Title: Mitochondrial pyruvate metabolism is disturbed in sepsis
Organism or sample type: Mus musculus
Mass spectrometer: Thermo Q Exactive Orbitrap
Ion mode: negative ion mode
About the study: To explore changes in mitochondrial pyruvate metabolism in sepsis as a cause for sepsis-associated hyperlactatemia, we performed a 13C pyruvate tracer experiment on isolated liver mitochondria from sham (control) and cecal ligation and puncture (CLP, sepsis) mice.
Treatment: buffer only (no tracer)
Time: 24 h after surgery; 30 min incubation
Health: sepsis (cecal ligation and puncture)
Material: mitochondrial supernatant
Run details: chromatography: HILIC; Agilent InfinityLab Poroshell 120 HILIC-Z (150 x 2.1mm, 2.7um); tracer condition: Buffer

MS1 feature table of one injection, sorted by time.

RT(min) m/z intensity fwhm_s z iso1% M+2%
27.49 320.179 4.0e5 28 - - -
27.49 377.243 3.5e5 41 - - -
27.50 332.269 8.9e5 17 - - -
27.50 331.237 6.8e5 17 - - -
27.50 315.199 3.2e5 13 - - -
27.50 200.092 3.1e5 189 - - -
27.51 113.024 2.2e6 444 - - -
27.51 451.280 6.5e5 29 - - -
27.51 410.253 5.8e5 86 - - -
27.51 368.206 3.2e5 9 - - -
27.52 167.071 5.5e5 18 - - -
27.52 206.155 5.2e5 17 - - -
27.52 102.028 2.9e5 13 - - -
27.53 469.364 3.5e5 17 - - -
27.53 439.317 3.3e5 20 - - -
27.53 429.324 8.4e5 24 1 33 -
27.54 453.369 7.4e6 32 1 29 5
27.54 287.222 7.6e5 18 - - -
27.54 361.247 3.9e5 15 - - -
27.55 393.347 7.1e6 50 1 25 -
27.55 250.144 3.8e6 16 1 17 -
27.55 296.185 3.8e6 26 1 17 -
27.55 345.229 2.6e6 14 1 20 32
27.55 254.212 1.9e6 16 1 15 -
27.55 272.222 1.4e6 30 - - -
27.55 283.190 5.3e5 17 - - -
27.55 94.981 4.9e5 110 - - -
27.55 389.256 3.8e5 21 - - -
27.55 298.220 3.5e5 11 - - -
27.55 379.222 3.1e5 12 - - -
27.56 381.274 6.6e6 13 1 23 -
27.56 455.312 5.0e5 30 - - -
27.56 536.407 4.8e5 14 - - -
27.56 265.180 3.9e5 17 - - -
27.56 194.126 3.2e5 11 - - -
27.57 309.253 5.4e6 15 1 19 -
27.57 362.243 4.5e5 15 - - -
27.57 335.232 4.1e5 48 - - -
27.57 495.307 3.3e5 13 - - -
27.58 349.219 3.5e5 10 - - -
27.58 293.175 3.0e5 25 - - -
27.59 293.222 3.1e5 15 - - -
27.59 420.322 3.1e5 14 - - -
27.60 383.290 3.1e5 8 - - -
27.61 371.281 5.6e5 15 - - -
27.61 243.196 3.8e5 11 - - -
27.61 372.248 3.8e5 14 - - -
27.61 243.171 2.9e5 14 - - -
27.62 193.123 2.0e6 18 - - -
27.62 348.216 1.7e6 16 - - -
27.63 397.269 9.2e5 62 - - -
27.63 234.975 3.1e5 34 - - -
27.63 117.925 3.0e5 14 - - -
27.64 365.279 1.3e6 22 - - -
27.64 321.253 8.1e5 17 - - -
27.64 302.196 3.0e5 24 - - -
27.64 102.028 2.9e5 19 - - -
27.65 316.248 1.3e6 17 - - -
27.65 213.169 3.4e5 17 - - -
27.66 357.310 6.2e5 29 - - -
27.66 295.209 3.4e5 12 - - -
27.66 194.118 3.1e5 29 - - -
27.67 636.568 4.2e5 10 - - -
27.68 592.470 7.3e5 11 1 43 -
27.68 609.521 4.1e5 14 - - -
27.68 422.293 4.1e5 17 - - -
27.69 437.337 1.4e6 21 1 29 -
27.69 408.308 1.1e6 17 1 22 -
27.69 421.269 6.1e5 29 - - -
27.69 565.422 5.6e5 13 - - -
27.69 312.180 4.9e5 72 - - -
27.69 256.191 4.8e5 39 - - -
27.69 253.180 3.4e5 30 - - -
27.69 270.134 3.0e5 16 - - -
27.70 394.259 2.0e6 17 - - -
27.70 294.206 1.8e6 20 - - -
27.70 86.061 2.9e5 5 - - -
27.71 307.201 4.7e5 13 - - -
27.71 579.511 4.2e5 10 - - -
27.71 256.166 3.3e5 19 - - -
27.71 163.061 3.1e5 18 - - -
27.72 364.208 1.1e6 12 - - -
27.72 282.198 4.7e5 26 - - -
27.73 252.196 2.9e6 18 - - -
27.73 332.185 3.5e5 19 - - -
27.73 289.184 2.9e5 13 - - -
27.74 312.217 9.3e6 20 1 18 -
27.74 338.232 4.6e6 16 - - -
27.74 277.191 3.7e5 17 - - -
27.74 436.309 3.5e5 13 - - -
27.75 193.142 2.9e5 9 - - -
27.75 242.212 4.2e5 10 - - -
27.75 186.150 3.6e5 11 - - -
27.75 102.056 3.2e5 22 - - -
27.76 172.134 1.4e6 17 - - -
27.76 288.217 7.0e5 20 - - -
27.76 482.396 5.0e5 18 - - -
27.76 395.262 4.9e5 18 - - -
27.76 253.199 4.3e5 18 - - -
27.76 310.212 3.5e5 10 - - -
27.76 134.025 3.0e5 7 - - -
27.77 366.227 7.0e5 127 - - -
27.77 338.251 3.9e5 18 - - -
27.77 401.301 3.7e5 18 - - -
27.77 359.261 3.3e5 6 - - -
27.80 248.201 4.3e5 20 - - -
27.80 277.143 4.1e5 24 - - -
27.81 532.375 5.4e5 14 - - -
27.81 212.070 3.9e5 20 - - -
27.81 481.347 3.0e5 11 - - -
27.82 337.248 1.6e6 22 - - -
27.82 208.097 7.1e5 16 - - -
27.82 455.275 2.9e5 17 - - -
27.83 409.342 7.8e6 13 1 26 3
27.83 192.139 2.1e6 18 - - -
27.83 256.227 1.0e6 22 - - -
27.83 294.217 7.0e5 15 - - -
27.83 345.237 4.1e5 18 - - -
27.84 403.295 3.2e5 13 - - -
27.85 295.238 9.3e5 29 - - -
27.85 461.301 3.0e5 23 - - -
27.87 408.238 4.5e5 27 - - -
27.87 274.144 3.9e5 17 - - -
27.87 332.221 3.3e5 22 - - -
27.89 437.301 1.1e6 50 - - -
27.89 238.108 4.5e5 70 - - -
27.89 249.152 3.0e5 12 - - -
27.89 437.265 2.9e5 28 - - -
27.90 103.040 7.2e6 145 - - -
27.90 427.353 4.0e5 21 - - -
27.91 294.242 1.5e6 14 1 22 -
27.91 125.097 8.8e5 41 - - -
27.91 336.216 7.3e5 61 - - -
27.91 445.199 4.5e5 12 - - -
27.91 366.263 4.4e5 17 - - -
27.92 493.328 3.1e5 14 - - -
27.92 196.170 3.0e5 17 - - -
27.93 172.142 5.9e5 16 - - -
27.93 455.384 5.1e5 18 - - -
27.93 451.353 4.2e5 21 - - -
27.94 498.354 1.1e6 13 1 38 -
27.94 395.363 6.9e5 19 - - -
27.95 427.317 9.3e5 39 1 30 -
27.95 401.279 6.1e5 16 - - -
27.96 405.238 3.0e5 13 - - -
27.97 257.165 3.6e5 12 - - -
27.97 482.331 2.9e5 10 - - -
27.98 308.222 2.4e6 16 1 20 -
27.98 428.312 6.4e5 20 - - -
27.98 413.337 3.9e5 32 - - -
27.98 315.170 3.7e5 12 - - -
27.98 382.258 8.4e5 71 - - -
27.98 384.257 3.4e5 11 - - -
27.99 375.277 5.4e6 18 1 22 31
27.99 413.301 2.2e6 88 1 27 -
27.99 389.256 4.2e5 25 - - -
27.99 281.142 4.1e5 9 - - -
27.99 229.180 3.8e5 11 - - -
27.99 98.061 3.2e5 25 - - -
27.99 104.043 3.1e5 15 - - -
27.99 194.118 3.1e5 14 - - -
28.00 171.139 5.4e6 17 - - -
28.00 343.258 3.9e6 16 1 21 -
28.00 283.238 2.7e6 16 1 17 -
28.00 396.274 1.7e6 27 1 22 -
28.00 481.328 1.0e6 39 - - -
28.00 211.181 4.5e5 22 - - -
28.00 244.191 4.5e5 11 - - -
28.00 324.253 3.6e5 41 - - -
28.00 336.193 3.5e5 14 - - -
28.00 102.028 3.2e5 5 - - -
28.00 157.051 3.0e5 9 - - -
28.00 400.319 3.0e5 13 - - -
28.01 323.232 2.9e6 14 - - -
28.01 213.197 9.4e5 16 - - -
28.01 469.364 3.8e5 31 - - -
28.01 209.165 3.5e5 20 - - -
28.01 145.014 3.1e5 16 - - -
28.02 353.279 1.8e6 29 1 21 -
28.02 335.269 1.0e6 33 - - -
28.02 356.278 3.4e5 9 - - -
28.02 207.051 3.1e5 51 - - -
28.03 383.253 1.7e6 18 - - -
28.04 99.009 9.1e5 182 - - -
28.04 383.326 7.0e5 14 - - -
28.04 163.061 3.0e5 57 - - -
28.04 464.320 2.9e5 13 - - -
28.04 467.348 2.9e5 21 - - -
28.05 357.237 3.4e6 16 - - -
28.05 320.221 1.8e6 37 1 21 -
28.05 359.253 1.2e6 21 - - -
28.05 285.206 1.2e6 14 - - -
28.05 479.312 1.1e6 40 1 34 -
28.05 369.310 4.8e5 16 - - -
28.05 483.307 4.3e5 18 - - -
28.05 86.061 3.0e5 33 - - -
28.06 360.237 1.3e6 24 1 21 -
28.06 313.237 4.1e5 19 - - -
28.07 263.212 1.5e6 15 - - -
28.07 262.180 1.3e6 22 - - -
28.07 339.235 9.6e5 15 - - -
28.07 324.236 5.4e5 14 - - -
28.07 319.214 3.3e5 10 - - -
28.07 148.062 3.2e5 11 - - -
28.08 339.300 3.5e6 22 1 21 -
28.08 309.206 1.6e6 12 - - -
28.08 282.225 1.5e6 13 - - -
28.08 249.149 1.3e6 12 - - -
28.08 325.212 1.3e6 15 - - -
28.08 317.198 9.1e5 14 - - -
28.08 246.113 8.1e5 16 - - -
28.08 260.165 3.6e5 18 - - -
28.08 367.295 3.5e5 38 - - -
28.09 315.264 4.4e5 22 - - -
28.10 358.241 6.1e5 16 - - -
28.10 72.993 4.1e5 205 - - -
28.10 391.258 3.7e5 44 - - -
28.10 508.375 3.5e5 16 - - -
28.10 407.254 3.4e5 26 - - -
28.10 323.269 3.2e5 10 - - -
28.10 357.310 3.0e5 10 - - -
28.11 281.222 8.7e6 14 - - -
28.11 341.242 7.0e6 14 1 19 -
28.11 368.290 3.1e5 12 - - -
28.13 385.233 5.9e5 15 - - -
28.13 319.186 5.1e5 14 - - -
28.13 335.209 4.4e5 18 - - -
28.13 123.012 3.7e5 17 - - -
28.14 300.236 8.9e5 14 - - -
28.15 320.179 8.3e5 16 - - -
28.15 419.104 8.2e5 43 - - -
28.15 456.307 6.3e5 13 - - -
28.15 400.269 5.7e5 26 - - -
28.15 329.214 3.7e5 18 - - -
28.15 353.250 2.9e5 16 - - -
28.16 318.182 2.8e6 16 - - -
28.16 328.248 2.6e6 17 - - -
28.16 509.359 9.8e5 15 - - -
28.16 384.237 9.3e5 27 - - -
28.16 268.227 8.5e5 19 - - -
28.16 359.082 5.8e5 36 - - -
28.16 159.066 3.2e5 43 - - -
28.17 383.290 6.4e5 35 - - -
28.17 316.211 5.2e5 20 - - -
28.17 415.280 3.1e5 13 - - -
28.18 414.369 6.5e5 17 - - -
28.19 299.232 4.9e6 16 - - -
28.19 236.165 3.6e5 9 - - -
28.19 388.268 3.2e5 11 - - -
28.20 283.209 8.2e6 16 - - -
28.20 320.198 3.8e6 20 - - -
28.20 330.227 3.4e6 19 1 17 -
28.20 139.076 3.1e6 14 1 10 -
28.20 249.168 1.8e6 13 - - -
28.20 329.251 5.6e5 16 - - -
28.20 412.317 5.4e5 17 - - -
28.20 372.274 3.3e5 16 - - -
28.21 409.306 8.6e6 11 1 26 3
28.21 368.242 1.7e6 71 - - -
28.21 405.259 4.3e5 33 - - -
28.21 511.375 9.6e5 18 - - -
28.21 282.200 3.8e5 13 - - -
28.22 142.095 1.1e6 21 - - -
28.22 322.195 1.1e6 20 - - -
28.22 126.092 5.9e5 15 - - -
28.22 396.293 4.9e5 43 - - -
28.22 437.337 4.1e5 15 - - -
28.22 315.227 3.9e5 14 - - -
28.22 260.149 3.8e5 207 - - -
28.23 323.195 4.7e5 14 - - -
28.23 369.246 3.8e5 20 - - -
28.23 510.363 3.4e5 12 - - -
28.23 264.160 3.3e5 24 - - -
28.24 328.222 4.0e5 19 - - -
28.24 256.191 3.7e5 31 - - -
28.25 510.464 3.5e5 11 - - -
28.26 401.301 3.3e5 20 - - -
28.27 310.237 1.9e6 14 1 22 -
28.27 386.253 7.0e5 22 - - -
28.27 422.301 5.6e5 17 - - -
28.27 512.378 3.1e5 12 - - -
28.28 252.160 2.2e6 15 1 16 -
28.28 279.207 2.1e6 16 1 19 -
28.28 321.201 5.8e5 20 - - -
28.28 403.235 3.1e5 12 - - -
28.29 427.280 2.0e6 20 1 27 -
28.31 469.328 8.3e5 14 - - -
28.32 264.196 2.3e6 17 - - -
28.32 296.222 9.2e5 28 - - -
28.33 463.317 1.4e6 17 - - -
28.33 257.211 4.4e5 15 - - -
28.33 277.143 3.4e5 15 - - -
28.33 156.067 3.3e5 18 - - -
28.33 298.237 2.9e5 10 - - -
28.35 484.411 5.5e5 16 - - -
28.35 318.206 4.2e5 20 - - -
28.36 265.199 4.4e5 18 - - -
28.36 284.149 3.1e5 17 - - -
28.37 251.152 6.9e5 17 - - -
28.37 313.077 6.9e5 12 - - -
28.38 371.253 3.4e6 28 1 20 -
28.38 361.269 5.9e5 14 - - -
28.38 374.264 3.2e5 24 - - -
28.39 372.329 1.1e6 15 - - -
28.39 183.139 9.9e5 44 - - -
28.39 287.233 3.6e5 13 - - -
28.39 254.212 3.5e5 18 - - -
28.39 227.212 2.9e5 10 - - -
28.40 169.017 1.9e6 229 - - -
28.40 464.320 3.8e5 18 - - -
28.41 407.290 1.5e6 20 1 25 -
28.43 314.232 8.8e5 16 - - -
28.43 381.238 3.2e5 36 - - -
28.44 358.258 3.4e6 21 1 21 -
28.44 425.301 3.0e6 14 1 24 -
28.44 123.082 3.9e5 14 - - -
28.44 186.158 3.2e5 12 - - -
28.44 404.279 3.1e5 12 - - -
28.44 441.369 3.0e5 10 - - -
28.45 428.312 2.9e5 16 - - -
28.46 371.326 4.5e6 21 - - -
28.46 479.385 3.8e5 18 - - -
28.46 452.385 3.7e5 13 - - -
28.47 185.154 2.6e6 17 - - -
28.47 128.108 1.9e6 21 - - -
28.47 108.996 1.7e6 129 - - -
28.47 187.061 3.1e5 21 - - -
28.47 236.165 3.0e5 4 - - -
28.47 401.256 3.0e5 12 - - -
28.49 355.294 6.3e5 23 - - -
28.49 467.312 5.1e5 39 - - -
28.50 302.188 1.5e6 15 1 26 28
28.50 222.149 8.9e5 20 - - -
28.50 387.240 5.0e5 20 - - -
28.51 392.363 5.6e5 15 - - -
28.51 405.275 4.0e5 94 - - -
28.52 272.222 5.0e5 15 - - -
28.52 424.288 3.2e5 13 - - -
28.53 465.297 4.3e5 106 - - -
28.54 451.317 7.7e5 32 1 30 -
28.55 393.274 1.7e6 15 1 24 -
28.55 302.232 1.3e6 17 1 16 -
28.55 453.296 6.6e5 103 - - -
28.55 367.295 3.0e5 14 - - -
28.56 238.108 3.0e5 80 - - -
28.57 363.263 1.3e6 16 - - -
28.57 423.285 1.2e6 22 - - -
28.57 533.432 4.8e5 13 - - -
28.57 362.195 4.6e5 12 - - -
28.57 326.242 4.2e5 6 - - -
28.57 368.152 3.9e5 43 - - -
28.57 399.241 3.5e5 13 - - -
28.57 212.080 3.1e5 10 - - -
28.58 233.154 3.6e6 14 1 17 -
28.59 346.200 2.5e6 16 1 22 -
28.60 279.195 9.5e5 11 - - -
28.60 326.222 5.5e5 15 - - -
28.60 435.322 4.3e5 18 - - -
28.61 411.285 2.3e6 61 1 25 -
28.61 349.284 7.3e5 18 - - -
28.61 352.211 4.7e5 17 - - -
28.61 406.222 2.9e5 3 - - -
28.62 417.311 4.8e5 14 - - -
28.62 328.190 3.2e5 8 - - -
28.63 350.232 2.0e6 17 1 24 -
28.63 322.237 9.1e5 25 - - -
28.63 311.221 8.9e5 13 - - -
28.63 326.224 4.3e5 5 - - -
28.63 495.307 3.6e5 41 - - -
28.63 313.220 3.2e5 17 - - -
28.64 269.211 1.3e6 31 - - -
28.64 453.288 3.9e5 13 - - -
28.65 401.301 7.1e5 13 - - -
28.65 491.312 3.2e5 33 - - -
28.65 236.165 3.1e5 28 - - -
28.66 477.333 1.8e6 16 1 28 -
28.66 354.263 1.7e6 15 1 24 -
28.66 110.976 8.0e5 208 - - -
28.66 96.960 4.9e5 11 - - -
28.66 426.321 3.2e5 17 - - -
28.66 134.025 3.0e5 18 - - -
28.66 493.364 4.4e5 21 - - -
28.66 298.237 4.4e5 21 - - -
28.66 347.149 4.3e5 10 - - -
28.66 313.248 4.0e5 22 - - -
28.67 266.147 9.1e5 10 - - -
28.67 96.960 5.6e5 12 - - -
28.67 213.074 4.0e5 144 - - -
28.68 423.321 9.4e5 45 1 30 -
28.68 295.238 7.9e5 15 - - -
28.68 133.924 3.2e5 10 - - -
28.69 399.293 2.9e5 13 - - -
28.70 429.332 5.0e5 21 - - -
28.70 416.320 3.3e5 13 - - -
28.70 378.263 3.1e5 16 - - -
28.71 429.296 1.5e6 21 - - -
28.71 384.274 1.0e6 30 - - -
28.71 368.326 5.2e5 12 - - -
28.71 335.209 3.4e5 11 - - -
28.72 299.233 2.9e6 16 - - -
